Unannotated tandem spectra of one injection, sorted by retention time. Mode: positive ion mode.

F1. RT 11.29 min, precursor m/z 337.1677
Top, >50%: [337.169]
High, 20-50%: [199.005 225.042 335.151]
Mid, 5-20%: [128.983 142.999 150.978 153.021 166.998 174.990 181.026 181.050 182.996 222.047 241.074 243.192 264.141 335.333]

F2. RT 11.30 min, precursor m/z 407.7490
Top, >50%: [184.074 337.168]
High, 20-50%: [86.098 163.016 170.996 189.004 339.163]
Mid, 5-20%: [145.016 155.000 165.018 167.010 174.989 185.008 199.000 334.169 338.173 340.166 407.745]

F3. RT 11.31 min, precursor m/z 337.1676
Top, >50%: [337.166]
High, 20-50%: [170.993 174.986 189.003 207.075 215.033]
Mid, 5-20%: [79.052 105.071 139.009 148.995 154.967 161.010 171.012 172.997 181.048 187.038 189.837 291.035]

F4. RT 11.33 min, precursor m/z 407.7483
Top, >50%: [184.073 337.167]
High, 20-50%: [86.097 334.172 339.168]
Mid, 5-20%: [125.001 140.984 153.019 163.015 172.990 181.024 184.985 191.004 199.003 225.042 229.039 338.170 352.179]

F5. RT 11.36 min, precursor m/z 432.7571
Top, >50%: [184.074]
High, 20-50%: [86.096 125.002 140.982 143.002 153.023 170.972 211.027]
Mid, 5-20%: [181.016 187.002 191.001 203.027 204.980 219.041 239.038 240.095 264.054 289.125]

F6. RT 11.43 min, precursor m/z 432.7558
Top, >50%: [163.014 184.074 191.001 359.150]
High, 20-50%: [86.094 124.995 166.061 174.987 199.029 211.021 217.066 233.043 264.043 357.199 359.183 361.150 384.190 424.112]

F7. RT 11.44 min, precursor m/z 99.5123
Top, >50%: [88.004 97.009]
High, 20-50%: [83.996]
Mid, 5-20%: [79.000 84.995 89.001 92.947 98.011]

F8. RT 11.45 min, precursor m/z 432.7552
Top, >50%: [86.097 163.013 167.002 184.073]
High, 20-50%: [124.998 156.964 168.987 169.012 182.990 185.073 189.018 207.068 215.010 236.064 251.066 291.071 360.164 419.250]

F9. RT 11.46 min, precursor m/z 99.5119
Top, >50%: [97.009]
High, 20-50%: [79.000 88.003 98.008]
Mid, 5-20%: [89.002 93.008 97.956]

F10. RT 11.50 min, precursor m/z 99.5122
Top, >50%: [97.009]
High, 20-50%: [98.004]
Mid, 5-20%: [78.999 84.000 85.946 88.006 89.002 94.076]

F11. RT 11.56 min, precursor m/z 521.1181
Top, >50%: [223.064 225.044 299.059]
High, 20-50%: [207.033 281.052]
Mid, 5-20%: [167.058 190.999 209.011 224.066 226.047 227.042 265.021 282.057 283.031 297.084 300.062 301.068 503.106]

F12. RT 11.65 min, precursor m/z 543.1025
Top, >50%: [543.098]
Mid, 5-20%: [184.075 194.016 196.988 209.022 209.956 224.063 225.057 239.907 268.174 283.267 292.154 299.063 301.066 325.166 355.078 417.777 520.989]

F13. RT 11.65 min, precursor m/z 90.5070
Top, >50%: [78.999 88.003]
Mid, 5-20%: [79.999 83.996 89.003]

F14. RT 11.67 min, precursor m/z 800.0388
Top, >50%: [184.074]
High, 20-50%: [796.586]
Mid, 5-20%: [86.096 125.000 146.981 185.078 797.591]
Low, <5%: [478.332 502.330 528.345 623.501 800.044]

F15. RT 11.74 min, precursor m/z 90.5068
Top, >50%: [88.004]
Mid, 5-20%: [78.999 79.983 89.003]

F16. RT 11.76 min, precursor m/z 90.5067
Top, >50%: [88.004]
Mid, 5-20%: [78.999 79.997 88.023 89.003]
Low, <5%: [88.118]

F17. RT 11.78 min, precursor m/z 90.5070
Top, >50%: [88.004]
High, 20-50%: [79.000 89.003]
Mid, 5-20%: [80.904 83.995]

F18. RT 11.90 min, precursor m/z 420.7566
Top, >50%: [86.095 163.017 184.074 363.185]
High, 20-50%: [124.999 181.026 189.003 213.040 339.165 420.757]
Mid, 5-20%: [130.999 157.019 215.040 265.075 267.087 337.162 360.183 365.181]

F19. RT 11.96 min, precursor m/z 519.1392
Top, >50%: [299.063]
High, 20-50%: [149.044 167.055 281.052 300.059]
Mid, 5-20%: [147.065 225.048 267.011 283.040 301.059 326.963 344.977 359.031 415.040 416.036 503.113 504.108 505.111]

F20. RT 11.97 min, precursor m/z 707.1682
Top, >50%: [707.169]
Mid, 5-20%: [184.075 223.063 225.043 299.061 355.074 356.071 357.069 371.101 372.104 373.103 431.086]
Low, <5%: [268.995 281.052 285.012 287.008 300.062 447.116]

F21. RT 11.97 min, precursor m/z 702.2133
Top, >50%: [223.064 225.043 281.050 285.010 299.061 355.071 371.100]
High, 20-50%: [184.072 207.033 266.998 297.081 341.020 356.069 359.029 372.103 429.090 445.120]
Mid, 5-20%: [286.012]

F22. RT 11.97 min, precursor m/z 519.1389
Top, >50%: [299.061]
High, 20-50%: [149.044 281.053 300.060 301.061 503.111]
Mid, 5-20%: [147.066 167.054 223.064 225.044 282.054 326.967 344.974 359.027 415.039 416.042 417.033 504.107]

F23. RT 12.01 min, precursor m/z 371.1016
Top, >50%: [355.072]
High, 20-50%: [223.064 225.044 260.030 285.010 356.071]
Mid, 5-20%: [91.057 207.030 224.064 261.026 267.001 268.983 286.012 297.039 298.040 299.063 357.067 371.101]

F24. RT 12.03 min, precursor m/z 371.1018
Top, >50%: [225.046 261.027 285.010 355.069 356.072]
High, 20-50%: [207.031 223.062 260.030 371.103]
Mid, 5-20%: [191.000 224.064 267.000 268.981 286.016 297.033 299.050 324.990 357.070]

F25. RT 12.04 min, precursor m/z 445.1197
Top, >50%: [359.032]
High, 20-50%: [149.043 207.034 223.067 225.046 324.986 341.016 360.028 361.021 429.097 442.302]
Mid, 5-20%: [117.072 133.064 151.112 184.071 193.013 229.016 294.163]

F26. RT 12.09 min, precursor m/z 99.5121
Top, >50%: [88.004 97.008]
High, 20-50%: [78.998]
Mid, 5-20%: [79.997 83.994 90.007 97.082 98.001]

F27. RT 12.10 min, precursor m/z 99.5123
Top, >50%: [88.004 97.010]
Mid, 5-20%: [98.008]

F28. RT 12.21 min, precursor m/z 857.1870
Top, >50%: [857.186]
Mid, 5-20%: [146.982 184.072 207.031 223.065 225.043 281.049 282.053 285.009 299.062 355.071 356.071 357.070 371.102 372.101 373.102 673.515]
Low, <5%: [674.521]

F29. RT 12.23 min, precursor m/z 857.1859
Top, >50%: [857.188]
High, 20-50%: [184.074]
Mid, 5-20%: [146.982 223.064 225.043 281.052 285.009 297.087 299.061 355.073 356.069 359.023 371.104 372.106 373.103 445.120 673.515 674.522]

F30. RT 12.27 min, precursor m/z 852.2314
Top, >50%: [184.074 673.519]
High, 20-50%: [146.982 223.064 225.043 266.998 299.062 355.072 371.102]
Mid, 5-20%: [281.051 285.013 356.072 357.071 359.028 447.113 651.537 674.518 808.002]

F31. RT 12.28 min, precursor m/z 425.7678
Top, >50%: [184.073]
Mid, 5-20%: [86.096 107.089 108.014 125.002 137.995 142.978 154.968 165.093 169.015 185.009 199.024 211.023 274.988 322.655 358.166 361.163 391.238]

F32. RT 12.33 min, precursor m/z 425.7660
Top, >50%: [184.075]
High, 20-50%: [185.006]
Mid, 5-20%: [86.095 125.000 157.015 175.009 191.002 199.022 205.117 207.032 217.036 229.041 249.043 277.073 282.148 291.090 337.165 423.212]

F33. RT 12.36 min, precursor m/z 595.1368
Top, >50%: [299.062 355.069]
High, 20-50%: [207.033 223.064 225.043 281.051 297.084 300.062]
Mid, 5-20%: [265.021 266.999 282.054 283.033 298.084 301.057 356.071 357.071 371.100 373.078]

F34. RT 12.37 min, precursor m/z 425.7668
Top, >50%: [184.074]
Mid, 5-20%: [86.099 124.999 154.026 156.959 168.996 189.008 201.813 217.043 223.019 229.037 232.039 251.056 282.131 361.169 362.166 392.199 425.763]

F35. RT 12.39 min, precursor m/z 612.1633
Top, >50%: [223.065 225.042 281.052 297.083 299.064 355.070]
High, 20-50%: [207.034 300.061 356.073 357.071 371.100]
Mid, 5-20%: [209.028 227.043 267.007 285.012 298.084 301.063 372.109]

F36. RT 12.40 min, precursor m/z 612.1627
Top, >50%: [223.064 225.043 281.053 297.083 299.062 355.071]
High, 20-50%: [207.032 300.064 301.055 357.070]
Mid, 5-20%: [224.066 267.001 282.053 285.006 298.089 356.076 371.102 373.075]

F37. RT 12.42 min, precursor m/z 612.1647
Top, >50%: [223.063 225.043 297.084 299.065 355.069]
High, 20-50%: [267.000 281.050 285.010 300.062 356.073 357.076]
Mid, 5-20%: [149.047 190.998 207.032 224.070 265.018 371.101 373.080]

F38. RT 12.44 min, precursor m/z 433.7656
Top, >50%: [184.073]
High, 20-50%: [125.003 174.990 189.010 190.996 203.018 239.057 391.186 431.355]
Mid, 5-20%: [86.095 168.020 178.985 207.070 253.075 264.265 389.173 389.202 424.794]

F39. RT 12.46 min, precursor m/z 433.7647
Top, >50%: [184.076]
High, 20-50%: [86.096 124.999 163.018 181.030 185.073 239.066 342.229 363.180 364.175 373.131 392.196]
Mid, 5-20%: [164.993 167.069 185.010 193.053 243.052 258.001]

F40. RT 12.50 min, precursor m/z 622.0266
Top, >50%: [622.031]
Mid, 5-20%: [164.049 193.091 247.940 264.272 268.923 269.942 285.948 307.161 393.977 475.988 540.007 619.120]
Low, <5%: [123.121 182.970 252.932 310.315 578.400]

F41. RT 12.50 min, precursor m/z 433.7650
Top, >50%: [184.073]
High, 20-50%: [86.094 124.999 140.983 189.004 205.053 239.060 365.193]
Mid, 5-20%: [95.084 131.003 166.994 167.069 174.990 185.075 191.001 193.051 197.051 378.710]

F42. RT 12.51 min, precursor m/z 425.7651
Top, >50%: [184.075]
High, 20-50%: [165.091 211.027]
Mid, 5-20%: [81.069 179.001 183.968 186.990 194.028 195.930 213.945 223.023 233.076 251.089 279.123 345.285 362.375 363.222 393.026]

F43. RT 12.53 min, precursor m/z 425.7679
Top, >50%: [184.074]
High, 20-50%: [159.053 205.120 225.036 257.106 277.234 364.187 417.791]
Mid, 5-20%: [99.116 125.003 169.029 177.072 210.091 231.926 246.090 351.699 358.148 378.737]

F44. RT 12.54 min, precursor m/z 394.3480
Top, >50%: [394.350]
High, 20-50%: [184.074]
Mid, 5-20%: [134.095]
Low, <5%: [76.897 97.104 130.954 140.160 142.979 187.143 209.957 262.252 264.269 295.235 322.249 323.253 328.272 383.325 385.330]

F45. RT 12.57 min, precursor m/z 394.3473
Top, >50%: [394.346]
High, 20-50%: [184.071]
Mid, 5-20%: [85.102 86.097 97.105 125.071 134.095 135.100 173.013 185.073 252.171 262.251 264.271 322.249 323.258 324.260 333.202 372.961]

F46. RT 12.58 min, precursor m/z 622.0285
Top, >50%: [622.026]
Mid, 5-20%: [109.102 147.948 191.958 225.967 227.926 244.907 245.936 252.124 333.113 336.946 369.075 393.225 455.984 475.143 475.994 540.012 558.011]

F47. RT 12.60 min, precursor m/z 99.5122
Top, >50%: [88.003 97.009]
High, 20-50%: [78.999]
Mid, 5-20%: [79.995 81.058 83.999 93.999 98.008]

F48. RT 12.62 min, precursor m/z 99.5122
Top, >50%: [88.004 97.010]
Mid, 5-20%: [79.000 98.008]

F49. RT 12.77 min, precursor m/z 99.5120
Top, >50%: [88.005 97.008]
High, 20-50%: [98.003]
Mid, 5-20%: [78.998 83.998 93.047]

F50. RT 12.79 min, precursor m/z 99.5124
Top, >50%: [88.004 97.011]
Mid, 5-20%: [79.996 98.011]
Low, <5%: [78.998 88.081]

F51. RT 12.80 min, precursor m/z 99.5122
Top, >50%: [88.005 97.009]
Mid, 5-20%: [98.009]

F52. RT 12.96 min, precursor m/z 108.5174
Top, >50%: [98.008 106.015]
Mid, 5-20%: [78.997]

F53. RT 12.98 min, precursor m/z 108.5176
Top, >50%: [108.517]
High, 20-50%: [87.988 99.509]

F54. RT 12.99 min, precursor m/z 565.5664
Top, >50%: [282.277 310.311 565.571]
Mid, 5-20%: [281.296 283.283 299.306 309.326 311.306 327.341]
Low, <5%: [251.131 282.347 284.285 312.254 356.061 511.684 527.527 563.372 563.650]

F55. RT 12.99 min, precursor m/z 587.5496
Top, >50%: [587.548]
Low, <5%: [125.000 153.055 184.074 208.033 215.933 250.258 270.077 283.043 340.178 355.882 445.547 571.421 584.283 584.370 584.437 585.327 585.514]

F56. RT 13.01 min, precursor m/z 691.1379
Top, >50%: [691.141]
Mid, 5-20%: [300.059 371.099 373.094]
Low, <5%: [124.084 223.064 224.061 225.061 227.041 265.022 281.054 283.044 285.013 298.089 299.063 355.070 357.065 372.099]

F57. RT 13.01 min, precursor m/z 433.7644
Top, >50%: [86.093 125.001 184.074 361.166 363.163]
High, 20-50%: [163.015 178.024 178.092 179.176 190.996 197.017 218.936 224.959 229.036 249.028 264.043 358.696 359.273]

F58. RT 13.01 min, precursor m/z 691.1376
Top, >50%: [691.137]
Mid, 5-20%: [357.066 371.107 373.098]
Low, <5%: [207.032 223.065 225.046 281.054 282.055 297.087 299.059 299.084 300.062 355.071 356.073 358.065 375.092 688.188]

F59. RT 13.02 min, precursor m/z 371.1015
Top, >50%: [355.066]
High, 20-50%: [285.018 356.081 357.063]
Mid, 5-20%: [102.086 149.044 160.115 184.074 226.046 265.021 267.005 269.009 269.734 281.048 299.051 303.018 303.076 338.244]

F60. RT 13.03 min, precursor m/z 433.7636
Top, >50%: [163.014 184.073]
High, 20-50%: [86.097 125.000 137.004 181.030 184.052 190.998 203.025 213.016 240.094 241.055 281.085 358.174 362.169 363.173 364.161 433.764]

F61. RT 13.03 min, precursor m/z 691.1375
Top, >50%: [691.138]
Mid, 5-20%: [223.063 225.043 299.064 357.067 372.103 373.100]
Low, <5%: [207.030 226.040 286.008 300.067 301.061 355.071 356.069 371.104 374.106 431.083 688.182]

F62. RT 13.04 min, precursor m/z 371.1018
Top, >50%: [355.068]
High, 20-50%: [268.004 285.012 286.014 356.075 357.063]
Mid, 5-20%: [91.056 95.086 113.058 149.033 184.084 196.975 199.006 223.058 265.025 267.021 281.054 287.007]

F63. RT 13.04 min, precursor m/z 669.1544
Top, >50%: [355.072]
High, 20-50%: [207.031 267.000 281.050 285.009 299.063 371.100 372.103]
Mid, 5-20%: [223.064 224.066 225.042 282.053 283.047 297.084 356.069 357.065 373.089 429.084]

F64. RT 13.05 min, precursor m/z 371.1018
Top, >50%: [355.068]
High, 20-50%: [285.011]
Mid, 5-20%: [267.002 268.978 286.013 299.065 303.024 356.070 357.069 358.073 369.350 371.099]
Low, <5%: [242.942 248.993 269.971 281.054 349.770 369.273]

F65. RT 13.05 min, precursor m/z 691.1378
Top, >50%: [691.135]
Mid, 5-20%: [223.062 224.069 225.040 226.046 285.011 286.009 299.055 301.063 355.078 373.101]
Low, <5%: [184.070 227.041 267.997 281.061 300.062 371.092 375.085]

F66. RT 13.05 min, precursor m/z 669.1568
Top, >50%: [355.071 371.102]
High, 20-50%: [207.032 223.064 225.044 267.000 281.054 285.009 297.081 299.064 356.072 357.068 372.102 373.095]
Mid, 5-20%: [286.014 300.066 359.028 429.092]

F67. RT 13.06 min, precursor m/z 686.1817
Top, >50%: [225.045 355.073 371.104]
High, 20-50%: [285.012 297.084 299.064 373.094]
Mid, 5-20%: [207.029 226.048 248.984 265.015 267.003 281.054 300.054 356.070 357.069 565.572 683.993]

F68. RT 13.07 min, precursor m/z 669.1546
Top, >50%: [299.063 355.072 371.103]
High, 20-50%: [223.066 225.042 267.000 281.051 285.009 356.072 372.105]
Mid, 5-20%: [207.031 248.993 267.999 297.087 300.061 357.063 373.097 429.092]

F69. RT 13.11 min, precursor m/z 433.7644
Top, >50%: [184.074]
High, 20-50%: [86.096 124.999 163.023 181.028 221.010 263.072]
Mid, 5-20%: [111.047 140.982 148.069 183.011 203.000 229.038 251.053 259.091 326.963 361.164 417.075]

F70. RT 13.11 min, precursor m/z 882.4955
Top, >50%: [305.981 882.497]
High, 20-50%: [184.073]
Mid, 5-20%: [102.090 104.104 185.076 283.996 289.985 299.065 306.986 307.984 878.683 879.719 880.497]
Low, <5%: [225.040 357.058 760.614 761.581]

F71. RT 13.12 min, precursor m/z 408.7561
Top, >50%: [184.076]
High, 20-50%: [264.268 339.187 357.190]
Mid, 5-20%: [86.096 125.001 153.025 154.998 157.987 163.010 187.004 209.079 239.081 245.073 331.125 406.174 406.260 406.336]

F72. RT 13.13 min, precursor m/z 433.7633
Top, >50%: [184.074]
High, 20-50%: [86.096 223.026 293.128 361.146]
Mid, 5-20%: [161.009 163.015 183.005 199.042 201.010 205.016 219.066 249.042 255.028 265.076 278.034 358.690 362.169]

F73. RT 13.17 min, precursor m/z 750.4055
Top, >50%: [184.073]
High, 20-50%: [709.385 746.600]
Mid, 5-20%: [185.076 710.383 711.378 712.378 747.609]
Low, <5%: [125.000 146.985 186.079 331.152 332.150 695.356 748.607]

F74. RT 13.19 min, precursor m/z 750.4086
Top, >50%: [184.073]
High, 20-50%: [709.379 711.377 746.611]
Mid, 5-20%: [185.079 186.080 710.387 712.380 747.604]
Low, <5%: [86.097 125.003 392.298 473.151 487.178 693.357 696.362 709.291 748.609]

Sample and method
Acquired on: maXis 4G
Sample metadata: run type: blank
Dataset: Nobel twin study blood plasma
MassIVE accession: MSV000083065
